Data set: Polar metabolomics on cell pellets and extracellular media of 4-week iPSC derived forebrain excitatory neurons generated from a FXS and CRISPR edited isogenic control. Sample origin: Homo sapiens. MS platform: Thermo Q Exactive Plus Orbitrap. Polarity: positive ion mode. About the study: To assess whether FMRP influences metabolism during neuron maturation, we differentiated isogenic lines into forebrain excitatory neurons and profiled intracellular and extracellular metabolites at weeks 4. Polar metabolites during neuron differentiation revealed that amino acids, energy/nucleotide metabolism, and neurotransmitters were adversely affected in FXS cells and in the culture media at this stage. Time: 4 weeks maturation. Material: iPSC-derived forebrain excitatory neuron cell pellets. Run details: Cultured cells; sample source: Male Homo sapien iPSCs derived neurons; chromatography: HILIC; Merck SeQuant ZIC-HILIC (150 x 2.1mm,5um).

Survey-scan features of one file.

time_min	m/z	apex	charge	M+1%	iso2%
11.79	144.102	2.5e5	-	-	-
11.79	523.998	2.1e5	-	-	-
11.79	545.981	5.3e4	-	-	-
11.79	203.184	4.5e4	-	-	-
11.79	151.035	3.7e4	-	-	-
11.79	136.112	3.5e4	-	-	-
11.81	243.158	2.4e5	-	-	-
11.81	105.034	4.6e4	-	-	-
11.81	275.208	4.1e4	-	-	-
11.81	164.107	3.8e4	-	-	-
11.83	237.164	5.9e4	-	-	-
11.83	281.164	5.6e4	-	-	-
11.83	111.044	5.4e4	-	-	-
11.83	383.217	4.5e4	-	-	-
11.83	272.186	4.0e4	-	-	-
11.83	134.071	3.7e4	-	-	-
11.86	124.041	1.6e5	-	-	-
11.86	186.912	8.8e4	-	-	-
11.86	204.008	5.6e4	-	-	-
11.86	106.053	5.0e4	-	-	-
11.86	84.056	3.8e4	-	-	-
11.88	201.973	1.7e5	-	-	-
11.88	163.112	7.6e4	-	-	-
11.88	169.097	7.5e4	-	-	-
11.88	74.095	6.6e4	-	-	-
11.88	243.659	5.4e4	-	-	-
11.88	186.149	4.2e4	-	-	-
11.88	200.237	4.2e4	-	-	-
11.88	163.087	3.7e4	-	-	-
11.91	150.091	6.2e4	-	-	-
11.91	81.070	6.1e4	-	-	-
11.91	260.072	6.1e4	-	-	-
11.91	161.079	4.8e4	-	-	-
11.91	182.118	3.5e4	-	-	-
11.93	74.061	8.3e5	-	-	-
11.93	220.925	2.0e5	-	-	-
11.93	157.170	1.6e5	-	-	-
11.93	156.991	6.8e4	-	-	-
11.93	175.144	6.5e4	-	-	-
11.93	75.094	6.4e4	-	-	-
11.93	322.965	6.1e4	-	-	-
11.93	252.159	5.6e4	-	-	-
11.93	172.146	5.2e4	-	-	-
11.93	167.107	4.9e4	-	-	-
11.93	284.206	4.6e4	-	-	-
11.93	359.916	2.8e4	-	-	-
11.96	136.062	8.4e5	-	-	-
11.96	120.973	8.0e4	-	-	-
11.96	152.057	7.8e4	-	-	-
11.96	190.144	5.5e4	-	-	-
11.96	211.108	5.1e4	-	-	-
11.96	202.922	4.8e4	-	-	-
11.96	168.066	4.7e4	-	-	-
11.96	313.176	4.7e4	-	-	-
11.96	114.105	4.7e4	-	-	-
11.96	112.059	4.5e4	-	-	-
11.96	225.196	4.4e4	-	-	-
11.96	354.036	4.2e4	-	-	-
11.98	223.955	1.5e5	-	-	-
11.98	82.014	7.1e4	-	-	-
11.98	120.102	5.6e4	-	-	-
11.98	185.077	5.2e4	-	-	-
11.98	195.113	5.2e4	-	-	-
11.98	170.081	4.8e4	-	-	-
11.98	185.165	4.8e4	-	-	-
11.98	260.011	4.4e4	-	-	-
12.00	137.053	2.5e5	-	-	-
12.00	242.999	8.5e4	-	-	-
12.00	167.118	6.7e4	-	-	-
12.00	192.175	5.3e4	-	-	-
12.00	200.128	5.2e4	-	-	-
12.03	128.954	4.9e5	-	-	-
12.03	164.930	3.8e5	-	-	-
12.03	168.069	9.4e4	-	-	-
12.03	124.044	6.3e4	-	-	-
12.03	284.889	5.7e4	-	-	-
12.03	187.144	4.5e4	-	-	-
12.05	186.124	1.0e5	-	-	-
12.05	217.950	1.0e5	-	-	-
12.05	112.112	8.7e4	-	-	-
12.08	79.042	1.2e5	-	-	-
12.08	122.007	1.2e5	-	-	-
12.08	170.118	1.0e5	-	-	-
12.08	97.042	5.1e4	-	-	-
12.10	137.059	6.6e5	-	-	-
12.10	137.018	2.5e5	-	-	-
12.10	178.086	1.0e5	-	-	-
12.10	453.343	7.8e4	-	-	-
12.10	329.218	6.6e4	-	-	-
12.12	139.018	6.3e5	-	-	-
12.12	110.060	4.0e5	-	-	-
12.12	93.057	3.4e5	-	-	-
12.12	227.175	2.6e5	-	-	-
12.12	133.076	2.5e5	-	-	-
12.12	131.086	2.3e5	-	-	-
12.12	144.927	2.0e5	-	-	-
12.12	177.102	1.5e5	-	-	-
12.12	159.149	1.4e5	-	-	-
12.12	180.045	1.3e5	-	-	-
12.12	119.061	1.3e5	-	-	-
12.12	198.124	1.2e5	-	-	-
12.12	136.295	1.1e5	-	-	-
12.12	78.034	9.5e4	-	-	-
12.12	122.097	7.8e4	-	-	-
12.15	155.154	1.7e5	-	-	-
12.15	340.259	1.4e5	-	-	-
12.15	92.050	1.4e5	-	-	-
12.15	167.082	1.4e5	-	-	-
12.15	106.029	1.3e5	-	-	-
12.15	139.050	1.2e5	-	-	-
12.15	160.097	1.1e5	-	-	-
12.15	214.099	1.0e5	-	-	-
12.17	436.342	1.2e5	-	-	-
12.17	108.045	1.0e5	-	-	-
12.17	168.123	8.9e4	-	-	-
12.17	285.200	7.4e4	-	-	-
12.17	236.164	7.1e4	-	-	-
12.20	137.079	7.5e5	-	-	-
12.20	137.081	6.0e5	-	-	-
12.20	137.019	4.5e5	-	-	-
12.20	137.085	4.5e5	-	-	-
12.20	120.973	1.3e5	-	-	-
12.20	222.110	9.6e4	-	-	-
12.20	237.196	9.2e4	-	-	-
12.20	213.123	9.1e4	-	-	-
12.22	137.060	7.5e5	-	-	-
12.22	160.076	6.3e5	-	-	-
12.22	137.088	5.6e5	-	-	-
12.22	137.056	4.9e5	-	-	-
12.22	186.124	1.7e5	-	-	-
12.22	255.097	1.1e5	-	-	-
12.22	172.146	8.0e4	-	-	-
12.24	83.061	9.4e5	-	-	-
12.24	104.071	7.5e5	-	-	-
12.24	139.086	4.0e5	-	-	-
12.24	239.128	9.5e4	-	-	-
12.27	325.160	5.5e5	1	21	-
12.27	428.275	2.6e5	-	-	-
12.27	365.105	1.8e5	-	-	-
12.27	122.060	1.1e5	-	-	-
12.27	212.212	1.0e5	-	-	-
12.27	176.092	9.6e4	-	-	-
12.27	314.269	7.0e4	-	-	-
12.27	313.175	6.2e4	-	-	-
12.29	238.180	7.2e4	-	-	-
12.29	388.181	7.1e4	-	-	-
12.29	137.095	7.1e4	-	-	-
12.29	198.128	6.4e4	-	-	-
12.29	172.112	5.7e4	-	-	-
12.29	225.196	5.2e4	-	-	-
12.32	464.018	1.1e5	-	-	-
12.32	407.054	8.4e4	-	-	-
12.32	105.045	7.6e4	-	-	-
12.32	326.280	7.3e4	-	-	-
12.32	398.265	5.9e4	-	-	-
12.32	87.056	5.8e4	-	-	-
12.32	191.180	5.8e4	-	-	-
12.34	366.041	5.5e5	-	-	-
12.34	284.197	2.7e5	-	-	-
12.34	388.022	1.6e5	-	-	-
12.34	382.015	1.4e5	-	-	-
12.34	464.004	7.2e4	-	-	-
12.34	226.180	6.7e4	-	-	-
12.34	429.279	6.1e4	-	-	-
12.34	206.067	5.6e4	-	-	-
12.34	164.070	5.5e4	-	-	-
12.34	309.227	5.3e4	-	-	-
12.36	166.123	7.4e4	-	-	-
12.36	486.000	7.4e4	-	-	-
12.36	188.128	6.9e4	-	-	-
12.36	400.244	6.7e4	-	-	-
12.36	340.268	6.0e4	-	-	-
12.36	167.154	5.5e4	-	-	-
12.36	108.045	5.5e4	-	-	-
12.36	225.123	4.3e4	-	-	-
12.36	126.077	4.2e4	-	-	-
12.36	167.090	4.0e4	-	-	-
12.39	385.073	1.8e5	-	-	-
12.39	247.178	1.0e5	-	-	-
12.39	188.176	9.4e4	-	-	-
12.39	75.094	6.1e4	-	-	-
12.39	111.044	5.5e4	-	-	-
12.39	72.082	5.4e4	-	-	-
12.39	182.118	5.0e4	-	-	-
12.41	555.147	1.5e5	-	-	-
12.41	214.099	1.1e5	-	-	-
12.41	278.248	9.4e4	-	-	-
12.41	240.050	7.4e4	-	-	-
12.41	127.123	5.7e4	-	-	-
12.41	512.133	5.6e4	-	-	-
12.41	565.167	5.6e4	-	-	-
12.41	136.112	5.2e4	-	-	-
12.41	422.036	3.5e4	-	-	-
12.44	360.033	8.5e5	1	12	6
12.44	665.129	4.8e5	1	25	-
12.44	276.071	3.3e5	-	-	-
12.44	468.182	3.2e5	1	24	-
12.44	194.045	2.3e5	-	-	-
12.44	258.061	1.7e5	-	-	-
12.44	147.106	1.0e5	-	-	-
